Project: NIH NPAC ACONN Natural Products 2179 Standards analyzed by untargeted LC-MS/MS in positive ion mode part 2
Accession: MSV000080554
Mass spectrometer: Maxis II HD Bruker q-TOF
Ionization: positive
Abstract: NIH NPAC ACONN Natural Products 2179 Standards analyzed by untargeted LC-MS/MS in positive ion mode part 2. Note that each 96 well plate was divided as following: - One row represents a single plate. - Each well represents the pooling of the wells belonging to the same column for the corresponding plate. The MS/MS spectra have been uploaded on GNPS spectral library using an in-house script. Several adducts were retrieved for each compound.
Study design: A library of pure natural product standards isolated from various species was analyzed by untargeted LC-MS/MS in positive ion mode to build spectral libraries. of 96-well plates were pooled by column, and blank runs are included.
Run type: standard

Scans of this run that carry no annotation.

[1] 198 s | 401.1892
401.1945 / 100, 341.1749 / 21, 342.1767 / 5, 273.8125 / 3, 81.0358 / 3, 391.4280 / 2, 269.1502 / 2, 134.9964 / 2, 202.9210 / 2, 261.0431 / 2, 222.0996 / 2, 227.1448 / 2, 145.1050 / 2, 333.1478 / 2, 215.0575 / 2, 314.1428 / 2, 107.0850 / 2, 159.0878 / 2, 172.9951 / 2, 119.0819 / 2, 137.0066 / 2, 219.0612 / 2, 117.0690 / 2, 395.1635 / 1, 263.0648 / 1, 296.1010 / 1, 157.1004 / 1, 319.1658 / 1, 227.0146 / 1, 198.0158 / 1, 193.1254 / 1, 312.0523 / 1, 326.1559 / 1, 164.0817 / 1, 154.9589 / 1, 185.0999 / 1

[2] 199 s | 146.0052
95.0088 / 100, 95.9966 / 48, 104.0143 / 46, 134.9196 / 29, 108.9569 / 28, 86.0026 / 25, 90.9469 / 23, 116.9104 / 20, 86.9926 / 17, 107.9864 / 12, 71.9236 / 9, 86.9688 / 8, 118.9286 / 7, 125.9638 / 7, 70.9577 / 7, 116.0039 / 6, 72.9316 / 6, 108.9133 / 6, 106.9774 / 5, 118.9045 / 5, 126.9666 / 5, 134.9544 / 5, 88.9640 / 5, 136.9180 / 5, 120.9636 / 4, 135.9244 / 4, 88.9099 / 3

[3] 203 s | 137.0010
95.9991 / 100, 86.9919 / 58, 95.0086 / 49, 104.0117 / 46, 77.9890 / 23, 86.0022 / 20, 116.0029 / 14, 99.0058 / 12, 120.9629 / 7, 97.0027 / 7, 134.9817 / 6, 96.8777 / 6, 79.9092 / 6, 116.1343 / 5, 80.0133 / 5, 108.9573 / 5, 124.8279 / 4, 102.9536 / 4, 118.9454 / 3, 69.9856 / 3, 116.9947 / 3, 78.0126 / 3, 87.0734 / 3, 87.9355 / 2, 112.9584 / 2

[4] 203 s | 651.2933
201.1279 / 100, 173.1322 / 74, 311.1687 / 50, 131.0857 / 50, 183.1176 / 44, 171.1164 / 35, 73.0641 / 32, 157.1011 / 30, 219.1375 / 29, 145.1004 / 26, 329.1776 / 24, 143.0690 / 23, 143.0851 / 22, 155.0866 / 21, 147.0793 / 19, 117.0711 / 19, 119.0833 / 17, 202.1324 / 17, 221.1324 / 16, 293.1531 / 16, 159.1165 / 16, 191.1438 / 16, 181.0979 / 14, 159.0786 / 14, 301.1797 / 14, 197.0985 / 13, 389.1965 / 13, 189.1267 / 13, 142.0790 / 13, 133.1004 / 12, 361.2030 / 12, 239.1447 / 12, 107.0846 / 11, 173.1010 / 11, 105.0694 / 11, 206.1068 / 11

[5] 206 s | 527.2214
527.2254 / 100, 389.1909 / 85, 467.2077 / 70, 431.2096 / 59, 485.2227 / 52, 161.0992 / 48, 177.0885 / 46, 449.1925 / 39, 509.2137 / 35, 197.0946 / 33, 199.0955 / 31, 167.0703 / 31, 181.0895 / 27, 183.0742 / 25, 329.1793 / 25, 155.0881 / 24, 361.1873 / 23, 301.1447 / 23, 481.2278 / 23, 287.1096 / 22, 213.0903 / 22, 299.1237 / 21, 247.1234 / 20, 163.0734 / 20, 273.1505 / 19, 343.1767 / 19, 249.0841 / 19, 123.0792 / 19, 157.0731 / 17, 347.1273 / 17, 379.1609 / 17, 135.0790 / 17, 450.2050 / 17, 510.2246 / 17, 147.0808 / 16, 239.1054 / 16

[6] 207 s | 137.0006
95.0090 / 100, 95.9979 / 94, 86.9920 / 54, 86.0027 / 42, 104.0131 / 36, 77.9864 / 35, 87.9952 / 21, 116.0058 / 12, 70.9791 / 7, 118.9471 / 7, 111.0044 / 6, 116.1152 / 5, 91.9178 / 5, 102.9515 / 5, 80.9925 / 5, 75.0035 / 5, 96.9937 / 5, 105.0129 / 5, 108.9983 / 4, 120.9628 / 4, 78.9715 / 4, 125.0090 / 4, 79.0222 / 4, 104.9884 / 3, 107.0015 / 3, 108.0104 / 3

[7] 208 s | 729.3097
201.1266 / 100, 171.1177 / 61, 651.3006 / 53, 73.0633 / 46, 173.1323 / 44, 311.1604 / 40, 157.1013 / 34, 143.0724 / 33, 143.0851 / 30, 145.1006 / 27, 131.0853 / 25, 183.1165 / 24, 293.1576 / 24, 389.1992 / 23, 172.1210 / 20, 265.1600 / 19, 111.0438 / 19, 219.1336 / 18, 371.1858 / 17, 107.0850 / 17, 361.2009 / 16, 329.1754 / 15, 119.0834 / 14, 283.1687 / 14, 169.1026 / 13, 531.2646 / 12, 261.1499 / 12, 197.1333 / 11, 105.0710 / 11, 281.1526 / 11, 159.0797 / 11, 289.1811 / 11, 299.1671 / 10, 209.0911 / 10, 409.1821 / 10, 330.1910 / 10

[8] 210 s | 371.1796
311.1625 / 100, 312.1660 / 13, 371.1833 / 12

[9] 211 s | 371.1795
311.1625 / 100, 371.1836 / 14, 312.1673 / 12

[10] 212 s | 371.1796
311.1631 / 100, 312.1659 / 13

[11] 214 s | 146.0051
95.0097 / 100, 77.0018 / 62, 77.9857 / 43, 116.0061 / 43, 117.9699 / 28, 86.9920 / 17, 95.9986 / 16, 134.9251 / 11, 135.9216 / 11, 116.9094 / 11, 139.9232 / 9, 104.0117 / 9

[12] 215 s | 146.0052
95.0088 / 100, 86.9946 / 81, 104.0135 / 75, 95.9956 / 62, 108.9564 / 30, 96.9969 / 28, 116.9976 / 27, 86.0051 / 26, 88.9703 / 11, 92.9175 / 11, 77.9870 / 10, 134.9164 / 10, 107.0557 / 9, 94.9524 / 9, 115.9784 / 8, 102.9488 / 8, 96.0512 / 8, 138.9555 / 8, 106.9248 / 8, 125.0083 / 8, 72.9364 / 4

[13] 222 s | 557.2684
451.2156 / 100, 95.0494 / 55, 469.2181 / 28, 197.1203 / 26, 452.2157 / 21, 391.1926 / 18, 423.2149 / 18, 119.0846 / 15, 323.1270 / 15, 185.0961 / 15, 433.2076 / 14, 283.1320 / 13, 123.0780 / 12, 199.1087 / 12, 165.0921 / 11, 345.1901 / 11, 377.1670 / 11, 303.1459 / 11, 373.1832 / 10, 109.0994 / 10, 223.1098 / 10, 201.0885 / 10, 249.1257 / 10, 317.1499 / 9, 377.2012 / 9, 401.1858 / 9, 95.0863 / 9, 95.0145 / 9, 357.1616 / 9, 159.0802 / 8, 227.1087 / 8, 234.1040 / 7, 295.1246 / 7, 209.0948 / 7, 281.1500 / 7, 157.1018 / 7

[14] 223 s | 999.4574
439.2117 / 100, 471.2374 / 80, 453.2291 / 46, 529.2464 / 41, 425.2329 / 37, 469.2234 / 32, 411.2169 / 28, 511.2411 / 25, 269.1503 / 19, 377.1988 / 18, 133.0662 / 18, 472.2442 / 17, 409.2003 / 17, 393.2120 / 17, 437.2025 / 16, 95.0495 / 16, 451.2155 / 14, 483.2350 / 13, 151.0772 / 13, 455.2030 / 13, 441.2230 / 12, 419.1826 / 12, 421.2046 / 12, 435.2068 / 11, 379.1897 / 11, 530.2457 / 11, 145.0648 / 11, 149.0965 / 10, 440.2178 / 10, 155.0718 / 10, 351.1940 / 10, 201.0925 / 10, 427.2499 / 10, 307.1684 / 10, 485.2458 / 10, 107.0841 / 10

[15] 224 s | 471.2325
439.2154 / 100, 95.0495 / 28, 440.2189 / 26, 453.2255 / 24, 251.1426 / 22, 411.2221 / 21, 169.1032 / 21, 145.0644 / 20, 209.1312 / 19, 173.0935 / 19, 107.0529 / 18, 211.1080 / 17, 393.2003 / 17, 195.1142 / 16, 123.0779 / 16, 159.0787 / 15, 279.1364 / 15, 379.1965 / 14, 426.2466 / 13, 201.1280 / 13, 211.1458 / 13, 253.1212 / 13, 269.1466 / 12, 425.2326 / 11, 163.0776 / 11, 261.1270 / 11, 235.1459 / 11, 343.1928 / 11, 395.2164 / 11, 133.0630 / 10, 179.1066 / 10, 95.0843 / 10, 97.0661 / 10, 238.1453 / 10, 283.1680 / 10, 351.2028 / 10

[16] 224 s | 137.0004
95.0103 / 100, 86.0024 / 58, 95.9978 / 54, 104.0140 / 48, 86.9922 / 39, 116.0060 / 27, 77.9877 / 22, 71.0059 / 16, 76.9996 / 13, 119.9250 / 9, 96.9901 / 8, 124.9964 / 7, 69.9779 / 7, 87.9976 / 6, 86.9744 / 5, 107.9644 / 5, 99.0076 / 5, 110.9977 / 5, 102.9489 / 4, 96.8858 / 3, 85.8924 / 3

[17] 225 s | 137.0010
95.0096 / 100, 86.9921 / 74, 95.9991 / 53, 86.0049 / 24, 77.9860 / 18, 104.0149 / 18, 76.9984 / 12, 125.0085 / 9, 78.0127 / 9, 97.0030 / 9, 116.0078 / 8, 87.0436 / 6, 107.9883 / 5, 105.0101 / 5, 118.9440 / 5, 102.9688 / 4, 94.9862 / 4, 96.0691 / 4, 87.9887 / 3, 107.0017 / 3, 77.9029 / 3, 87.9262 / 3, 105.0479 / 3, 120.9646 / 3

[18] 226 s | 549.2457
439.2154 / 100, 471.2412 / 41, 79.0204 / 36, 411.2132 / 32, 95.0506 / 20, 427.2459 / 19, 440.2212 / 17, 453.2311 / 17, 425.2280 / 17, 267.1389 / 12, 343.1864 / 12, 251.1431 / 10, 379.1953 / 10, 201.0892 / 10, 197.1325 / 10, 421.2046 / 9, 183.1202 / 9, 157.0970 / 9, 377.2015 / 9, 123.0792 / 9, 133.1027 / 8, 171.0819 / 8, 151.1129 / 7, 207.1174 / 7, 211.1112 / 7, 169.0973 / 7, 345.1739 / 7, 412.2177 / 7, 151.0710 / 7, 321.1436 / 7, 161.0938 / 7, 393.2093 / 7, 253.1598 / 7, 353.2225 / 7, 307.1838 / 6, 295.1730 / 6

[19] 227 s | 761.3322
201.1279 / 100, 311.1642 / 73, 651.3067 / 56, 219.1365 / 52, 173.1329 / 49, 143.0708 / 47, 111.0430 / 41, 73.0637 / 39, 171.1159 / 32, 591.2847 / 30, 183.1190 / 28, 83.0488 / 28, 115.0758 / 26, 267.1399 / 24, 293.1555 / 23, 431.2070 / 23, 197.0932 / 22, 157.0991 / 21, 371.1886 / 21, 131.0836 / 20, 265.1624 / 20, 279.1567 / 19, 652.3167 / 19, 221.1324 / 18, 199.1124 / 18, 283.1709 / 16, 471.2394 / 15, 117.0711 / 15, 225.1294 / 15, 389.1951 / 15, 107.0867 / 14, 174.1375 / 13, 187.1098 / 13, 209.1318 / 13, 133.1057 / 13, 207.1177 / 13

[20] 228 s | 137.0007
86.9938 / 100, 95.0097 / 90, 95.9989 / 70, 104.0154 / 44, 125.0103 / 24, 86.0029 / 18, 116.0045 / 16, 81.9950 / 9, 99.0053 / 8, 129.0054 / 8, 116.9968 / 7, 118.9485 / 6, 98.0570 / 3

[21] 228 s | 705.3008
545.2354 / 100, 111.0436 / 78, 645.2850 / 73, 485.2159 / 37, 546.2483 / 27, 425.1882 / 20, 646.3054 / 16, 83.0486 / 15, 443.2053 / 13, 121.1021 / 13, 183.1159 / 12, 585.2685 / 9, 183.0771 / 9, 677.3586 / 9, 178.1267 / 8, 171.1146 / 8, 196.1180 / 8, 504.2381 / 8, 74.0679 / 8, 128.0786 / 7, 195.1036 / 7, 95.0493 / 7, 206.1099 / 6, 426.1976 / 6, 93.0690 / 6, 333.2092 / 6, 267.1724 / 6, 201.1252 / 6, 647.3090 / 6, 677.9366 / 5, 486.2173 / 5, 533.2006 / 5, 545.1862 / 5, 503.2311 / 5, 233.1303 / 5, 304.7726 / 5

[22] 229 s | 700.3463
111.0437 / 100, 201.1283 / 82, 73.0630 / 75, 143.0738 / 62, 311.1628 / 46, 329.1722 / 37, 431.2054 / 34, 293.1506 / 31, 133.1043 / 29, 221.1333 / 28, 183.1176 / 28, 159.0777 / 27, 275.1430 / 27, 219.1367 / 26, 157.1033 / 25, 283.1671 / 25, 651.2849 / 24, 251.1441 / 23, 478.8845 / 22, 239.1413 / 21, 171.1117 / 20, 343.1897 / 20, 683.3011 / 20, 197.0953 / 20, 227.1439 / 20, 213.1190 / 19, 249.1194 / 19, 301.1831 / 19, 81.0314 / 18, 116.0798 / 18, 155.0842 / 18, 312.1750 / 17, 167.0765 / 17, 169.0899 / 17, 220.1233 / 17, 199.1507 / 16

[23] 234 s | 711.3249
201.1273 / 100, 183.1175 / 86, 311.1656 / 85, 173.1328 / 83, 171.1173 / 77, 157.1007 / 66, 73.0651 / 61, 371.1855 / 51, 143.0748 / 50, 111.0444 / 35, 651.3045 / 33, 131.0845 / 31, 329.1771 / 30, 293.1500 / 27, 219.1363 / 26, 145.1032 / 25, 155.0851 / 25, 173.0988 / 24, 389.1907 / 23, 158.1077 / 23, 283.1700 / 23, 83.0480 / 23, 243.1414 / 22, 265.1601 / 21, 142.0776 / 21, 184.1251 / 21, 229.1253 / 21, 115.0764 / 20, 312.1649 / 18, 189.1316 / 18, 213.1279 / 18, 211.1100 / 18, 181.1016 / 18, 225.1301 / 17, 353.1736 / 17, 275.1425 / 16

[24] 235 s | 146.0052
95.0092 / 100, 86.9923 / 54, 104.0138 / 46, 95.9984 / 41, 116.0064 / 33, 111.0085 / 22, 123.9704 / 15, 135.9276 / 12, 97.0036 / 11, 100.9510 / 10, 100.9836 / 10, 117.0582 / 10, 110.0061 / 10, 72.9345 / 7, 132.9243 / 5

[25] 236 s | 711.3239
311.1645 / 100, 183.1165 / 89, 171.1170 / 70, 201.1258 / 67, 173.1349 / 51, 143.0715 / 36, 293.1484 / 36, 371.1812 / 35, 329.1737 / 30, 73.0634 / 28, 168.0936 / 27, 185.1338 / 27, 147.0838 / 27, 285.1416 / 26, 267.1328 / 26, 157.1022 / 24, 225.1264 / 23, 235.1483 / 23, 159.0786 / 22, 221.0963 / 22, 119.0866 / 21, 532.2743 / 19, 303.1528 / 18, 651.3185 / 17, 397.1538 / 17, 161.0567 / 17, 195.1093 / 17, 84.0529 / 17, 247.1392 / 17, 229.1251 / 16, 250.1273 / 16, 253.1232 / 16, 109.0274 / 15, 117.0701 / 15, 264.1485 / 15, 183.0635 / 15

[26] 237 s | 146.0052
95.0095 / 100, 86.9920 / 66, 95.9986 / 63, 104.0142 / 49, 86.0015 / 24, 99.0041 / 14, 88.0573 / 12, 77.9864 / 12, 97.0071 / 11, 99.9863 / 11, 71.9253 / 11, 90.9488 / 10, 134.9181 / 9, 71.0016 / 9, 116.0022 / 7, 88.9168 / 7, 95.0823 / 6, 142.9316 / 5, 117.9131 / 5, 108.9397 / 5

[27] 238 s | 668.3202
201.1294 / 100, 311.1668 / 86, 173.1334 / 58, 171.1178 / 53, 183.1171 / 44, 143.0850 / 36, 283.1707 / 35, 157.1042 / 33, 651.3069 / 31, 371.1833 / 28, 211.1063 / 26, 159.1151 / 26, 199.1131 / 26, 83.0506 / 26, 293.1540 / 24, 219.1380 / 23, 431.2096 / 22, 73.0647 / 22, 115.0749 / 21, 265.1609 / 21, 133.0684 / 20, 185.1329 / 19, 181.1051 / 19, 329.1765 / 19, 389.1977 / 17, 117.0695 / 17, 142.0773 / 16, 107.0855 / 16, 281.1573 / 15, 276.1413 / 14, 329.1557 / 14, 361.1982 / 14, 156.0972 / 14, 227.1431 / 14, 173.0995 / 14, 171.0786 / 14

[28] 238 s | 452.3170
155.0690 / 100, 163.1340 / 83, 317.1964 / 50, 89.0589 / 49, 111.0512 / 39, 217.1090 / 35, 145.1218 / 34, 157.0879 / 28, 273.1884 / 20, 255.1614 / 19, 240.2388 / 19, 83.0278 / 17, 129.0550 / 16, 156.0950 / 16, 436.2993 / 15, 127.0756 / 14, 134.9924 / 14, 221.0229 / 14, 147.1232 / 13, 367.2803 / 12, 332.8550 / 11, 101.0953 / 11, 198.0671 / 11, 218.1213 / 10, 300.1379 / 10, 173.0804 / 9, 318.1772 / 9, 407.2525 / 9, 157.9104 / 9, 349.0159 / 9, 159.1127 / 9, 367.2460 / 9, 95.0458 / 8, 329.8371 / 8, 255.1340 / 8, 201.1135 / 8

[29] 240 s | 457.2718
271.0113 / 100, 245.0826 / 66, 356.2567 / 62, 301.2185 / 60, 230.0389 / 59, 396.0970 / 57, 119.0854 / 52, 160.0585 / 48, 244.1076 / 46, 290.0649 / 46, 244.0625 / 45, 172.1230 / 44, 167.9998 / 43, 109.0999 / 42, 150.0973 / 39, 231.0479 / 39, 345.1189 / 38, 165.1271 / 35, 257.0244 / 33, 450.8626 / 31, 321.1672 / 29, 374.8687 / 28, 411.2120 / 23

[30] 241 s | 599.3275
571.3418 / 100, 572.3470 / 32, 311.1630 / 31, 312.1653 / 7, 573.3547 / 4
